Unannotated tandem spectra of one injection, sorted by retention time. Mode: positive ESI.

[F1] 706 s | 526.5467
- Minor: 159.0413	184.9760	227.0579	252.9988	254.8907	267.1312	307.0804	321.0045	322.3506	341.1904	359.1226	389.0468	448.7040	486.5288	497.0583	508.8045	509.8289	524.5930	524.7522	524.8367
- Dominant: 523.8477

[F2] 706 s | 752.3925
- Trace: 159.0439	167.0276	232.2285	253.2796	284.2318	347.2886	376.7176	433.1370	471.4236	489.1628	657.8065	681.3166	749.2311	749.3291
- Minor: 227.0570	693.6559	712.7266	713.7245	749.8737
- Major: 710.7228	711.7211
- Dominant: 709.7186

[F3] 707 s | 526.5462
- Minor: 114.1447	184.9876	189.1419	210.0558	234.8425	253.0005	321.0162	322.0227	459.2714	509.8033	522.8561	523.7557	524.4849	524.6125
- Major: 227.0591	524.8501
- Dominant: 523.8524

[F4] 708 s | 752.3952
- Trace: 184.2167	252.2822	385.4007	551.7905	619.5699	654.6412	685.6644	698.7483	750.8854
- Minor: 227.0584	359.4027	466.7590	693.6755	694.6903	695.6907	697.6804	713.7272	749.8647
- Major: 712.7248
- Dominant: 709.7183	710.7228	711.7167

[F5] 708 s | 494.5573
- Trace: 174.1690	223.0782	237.1160	247.8729	255.2393	295.0828	312.9824	350.8510	359.3858	361.3850	361.4380	363.1023	445.1385	447.9951	452.0229	459.9396	462.5049	463.6617	470.0192	492.6778	492.7471
- Dominant: 227.0611

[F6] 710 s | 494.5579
- Trace: 274.3128	301.3701	348.8432	382.3824
- Minor: 91.0236	111.0986	141.0248	159.0432	230.0657	252.2988	295.0787	295.2737	305.0934	380.4423	409.3087	421.9921	460.9725	474.0321	480.7394	491.0343
- Major: 363.0984
- Dominant: 227.0609

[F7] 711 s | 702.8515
- Trace: 163.1493	190.1636	214.9935	227.0428	228.0156	251.2238	289.1794	295.0139	390.9511	462.3959	506.5222	577.0362	579.5493	699.7229	699.8149
- Minor: 159.0005	348.2085	363.0087	567.0115	635.0403
- Major: 431.0164
- Dominant: 227.0056

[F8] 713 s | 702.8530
- Trace: 228.9544	432.9220	500.9088	566.8959	570.3454	627.7386	658.9553	670.9599	698.4836	698.9910	699.7487	699.9731	700.4659	701.0987
- Minor: 158.9667	362.9265	431.9158	498.8986	699.5074	699.6308
- Dominant: 226.9496	430.9121

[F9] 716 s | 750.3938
- Trace: 122.1199	208.1676	216.9635	696.4753	710.4299	748.7823
- Minor: 226.9945	269.1434	273.1917	430.9963	447.9777	478.1479	532.5859	711.3958	712.5082	713.5193	746.6578	746.9567	747.9708
- Major: 710.5089
- Dominant: 709.5076	711.5067

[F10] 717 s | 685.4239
- Minor: 135.0743	227.9975	230.9737	282.3273	283.3253	314.3725	327.2064	331.7299	493.2182	499.9872	541.6624	569.0122	607.8229	615.6069	648.7299	650.9879	666.7548
- Major: 226.9861	362.9883	430.9819	683.7333
- Dominant: 682.6884

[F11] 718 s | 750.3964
- Trace: 371.1534	424.3141	711.1221
- Minor: 186.9994	206.1556	226.9880	252.2050	252.9136	320.3048	475.4250	686.5616	693.4766	695.4777	696.4579	712.4984	746.9792	747.6591	747.9592	748.7827
- Major: 711.5089
- Dominant: 709.5029	710.5019

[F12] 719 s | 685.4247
- Major: 227.0042	245.2862	255.1727	282.3447	301.3669	311.3681	314.3786	363.0110	633.0188	652.7932	663.6045	667.8003	672.4433	681.7471	682.6246	682.7214	682.7608	683.5819	683.6548	683.7457	683.8821
- Dominant: 666.7987

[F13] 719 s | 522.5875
- Major: 211.1981	216.9911	234.0634	277.2569	378.4647	386.9381	412.3553	413.7915	431.0143	443.2456	455.9456	461.4836	481.1192	508.6873	515.3762	519.0521	519.4467	519.9550	520.4431	520.5861
- Dominant: 227.0069	520.6988

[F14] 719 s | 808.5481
- Trace: 82.9684	95.9724	107.8930	147.1593	150.1638	228.0212	258.1707	271.0540	306.9720	523.5789	550.8718	584.4608	677.0193	703.0162	792.3279
- Minor: 100.1400	159.0058	185.1189	227.0007	676.7815	806.8044
- Dominant: 146.1512

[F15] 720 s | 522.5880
- Minor: 159.0423	175.1184	199.1902	227.0649	276.3246	301.8750	330.0398	331.0215	373.2849	388.3580	389.0408	448.7109	471.2924	474.6913	479.5181	493.7070	494.7294	508.7941	520.7803
- Major: 217.0268	278.3271
- Dominant: 520.8237

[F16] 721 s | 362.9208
- Trace: 58.9943	71.9458	135.9780	157.0647	161.8916	192.1611	226.9984	228.0611	229.0698	249.3094	263.2507	271.2576	295.0780	303.3045	356.8713	360.3986	361.3177	361.3703	361.4097
- Major: 159.0397
- Dominant: 227.0596

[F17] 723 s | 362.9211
- Trace: 91.0165	134.8266	158.9164	160.0428	184.9770	207.2178	227.1327	228.0632	252.9945	295.0824	345.3930	360.2793	361.3244	361.3785	361.4103
- Major: 159.0402
- Dominant: 227.0606

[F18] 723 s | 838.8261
- Trace: 237.2622	299.0481	432.1296	477.3919	480.5594	647.0490	701.9787
- Minor: 195.1226	237.2192	279.3252	295.0849	309.2939	431.1283	499.1201	567.1606	704.2116	706.9689	771.2178	774.8981
- Major: 159.0411	703.1942
- Dominant: 227.0599

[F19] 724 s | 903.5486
- Minor: 159.0425	363.1046	499.1397	521.4952	591.5386	607.5493	703.2019	809.9048	826.9317	827.9492	839.2462	887.9953	902.0023
- Major: 431.1115	567.1707	635.1778	771.2221	825.9359	853.9390	886.9824
- Dominant: 227.0612	885.9771

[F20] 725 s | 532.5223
- Trace: 91.0201	134.1273	219.2201	229.0689	240.0459	253.3053	265.2390	363.1065	364.1028	395.3172	411.7934	442.4114	483.6638	487.3442	495.8722	516.7822	529.5844	529.6965	529.7145
- Minor: 159.0395
- Major: 227.0603
- Dominant: 530.7835

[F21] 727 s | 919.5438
- Trace: 476.4844	477.4865	515.4885	536.4979	553.5529	611.5654	660.6026
- Minor: 503.4858	504.4944	531.4938	535.5368	579.5333	593.5519	659.6078	677.6241	678.6329	901.9811
- Major: 227.0594	559.5009	592.5548	918.0182
- Dominant: 591.5444

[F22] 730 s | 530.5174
- Minor: 228.0681	301.2873	303.0037	353.1549	423.0972	461.1779	475.4507	523.3453	528.5707	528.7654
- Major: 91.0256	159.0403	243.0598	363.1064	391.0620	497.0703	528.8143
- Dominant: 227.0593	527.8098

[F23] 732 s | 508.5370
- Major: 102.1359	130.8756	307.0403	398.6770	399.1701	438.7343	439.1639	464.7501	465.7514	472.0230	488.1402	493.4990	504.9796	505.7553	506.7788	507.0128
- Dominant: 492.7846	493.7953

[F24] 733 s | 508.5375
- Minor: 151.1831	185.2240	243.1281	318.9446	335.1993	373.2333	377.1375	401.3291	449.2553	450.0025	457.2871	464.7376	496.4713
- Major: 181.1204	290.3072	345.7714	454.7321	459.3244	492.7857	505.5484
- Dominant: 227.0536	506.7767

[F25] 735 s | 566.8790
- Trace: 133.1631	146.9200	260.1347	294.2893	295.2464	296.0953	430.4590	520.7866	564.1223	564.8856
- Minor: 228.0684	229.0613	364.1161	433.1195	530.7880	563.6322	564.9171
- Major: 159.0403	295.0799
- Dominant: 227.0630	363.1003	431.1226

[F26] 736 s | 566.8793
- Trace: 60.9026	99.1382	164.8130	228.0642	259.1402	259.2523	362.2211	364.1109	396.8625	464.7458	499.1407	533.5988	550.8221	551.8389	552.8449	564.8862
- Minor: 159.0414	295.0801	566.8810
- Major: 363.1016	431.1218
- Dominant: 227.0605

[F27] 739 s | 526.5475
- Minor: 159.0421	176.1552	198.1182	217.0529	293.1085	321.0275	339.8989	343.3283	347.1605	429.3646	438.5089	488.7030	490.6943	510.7804	522.8441	522.9371	523.5746	524.5967
- Major: 227.0605	524.8511
- Dominant: 523.8500

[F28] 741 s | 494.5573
- Minor: 91.0164	109.1498	218.2082	231.1792	286.9462	295.0849	311.3122	357.3099	358.0215	378.9463	383.9933	425.0378	451.2168	471.0349	473.0288	492.7608	492.7935
- Major: 159.0416	363.1058	431.1302
- Dominant: 227.0608

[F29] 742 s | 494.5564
- Trace: 194.8234	219.8255	271.1705	313.3420	318.9474	357.0952	373.9902	425.5056	429.3044	431.1364	447.9872	454.0034	461.0210	461.2647	472.0226	478.7133	491.5125	491.5683	492.7918
- Minor: 159.0407	363.1002
- Dominant: 227.0622

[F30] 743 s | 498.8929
- Trace: 91.0197	146.1891	214.9689	228.0627	228.0972	229.0683	281.2162	421.1770	430.8330	431.1121	433.3657	495.7598	495.8105	495.8634	496.5385	496.6777	497.0532
- Minor: 159.0388	295.0769	363.1005	496.8174
- Dominant: 227.0599

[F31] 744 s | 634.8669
- Trace: 160.0450	309.1427	360.2975	364.1736	369.0451	431.0603	432.1324	493.7934	567.1749	600.6673	631.7375	631.8724
- Minor: 364.1063	400.9604	471.7573	499.1420	500.1504	632.8968
- Major: 159.0417	363.1003	431.1206
- Dominant: 227.0595

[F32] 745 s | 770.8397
- Trace: 91.0193	244.0555	249.2236	431.4811	465.4257	501.1321	503.2423	589.2063	640.6713	671.9382	703.2015	707.9647
- Minor: 159.0397	263.2462	363.0999	431.1178	567.1576	635.1734	704.9484	705.9401
- Major: 499.1407
- Dominant: 227.0588

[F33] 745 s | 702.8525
- Trace: 184.1594	227.0006	227.1677	230.0673	271.1057	293.1002	295.0749	393.1093	432.1171	492.7798	556.7899	568.0168	647.0362	699.8149
- Minor: 363.0988	466.7677	499.1367	567.1594	635.1815
- Major: 159.0388
- Dominant: 227.0586	431.1202

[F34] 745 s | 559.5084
- Major: 319.3432	351.2099	353.0659	421.0911	439.5160	538.7955	538.8371	554.1718	557.8232
- Dominant: 149.1304	177.0908	193.1883	227.0589	244.0804	316.1116	550.6204	557.5700

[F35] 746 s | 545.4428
- Minor: 543.7815
- Major: 135.1129	189.0655	206.2295	252.9903	257.1587	273.2866	277.0845	295.2650	320.3056	375.1503	476.1511	480.1910	508.7864	539.5074	539.7109	542.8373	543.5910	543.6473
- Dominant: 543.6890

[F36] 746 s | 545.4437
- Major: 159.0371	211.0761	227.0657	238.9644	243.0595	262.2967	266.0891	295.1024	301.3354	312.0734	388.3772	409.3117	452.4927	477.8407	499.1447	511.5456	519.6599	528.0576	542.7753	543.8247
- Dominant: 449.1070	543.6984

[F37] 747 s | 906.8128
- Minor: 159.0382	279.3207	295.0759	363.0977	431.1174	499.1422	513.4656	537.4869	555.5024	567.1596	581.4941	587.5424	613.5484	631.5627	632.5530	633.5721	635.1794	703.2070	771.2414	839.2253	904.9963
- Dominant: 227.0604

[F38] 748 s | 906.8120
- Minor: 159.0415	229.0688	431.1193	537.4899	538.4874	555.4913	567.1619	581.4929	582.4962	632.5585	635.1859	637.1877	705.2169	771.2280	839.2536	903.9918	905.0136
- Major: 363.1002	499.1433	631.5620	703.2001
- Dominant: 227.0600

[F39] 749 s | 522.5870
- Major: 133.1567	133.1728	179.2318	182.9826	217.0271	269.9886	321.0249	330.0886	331.0103	339.1595	399.4423	431.1424	441.1706	464.7239	465.7440	490.7760	505.9575	508.8589
- Dominant: 227.0579	253.1069	390.0483	520.8362

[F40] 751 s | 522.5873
- Trace: 158.9606	184.8830	185.8906	212.2392	218.9195	220.1049	268.2891	270.2618	270.2847	270.3118	282.3099	294.3167	312.3170	379.3877	382.9783	385.8660	438.7701	519.3787	519.8324	520.5696
- Minor: 340.3456
- Dominant: 522.5871

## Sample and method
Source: Cyanobacteria
Mass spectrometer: maXis
Study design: A library of chromatographic fractions from cyanobacteria collections was profiled by LC-MS/MS for molecular networking and natural product discovery. Runs are plate-well fractions plus DMSO and solvent blanks; no treatment comparison is designed.
Preparation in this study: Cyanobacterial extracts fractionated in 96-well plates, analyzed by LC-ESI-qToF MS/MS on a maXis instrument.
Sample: method: LC-ESI-qToF MS/MS, maXis
Title: Cyanobacteria
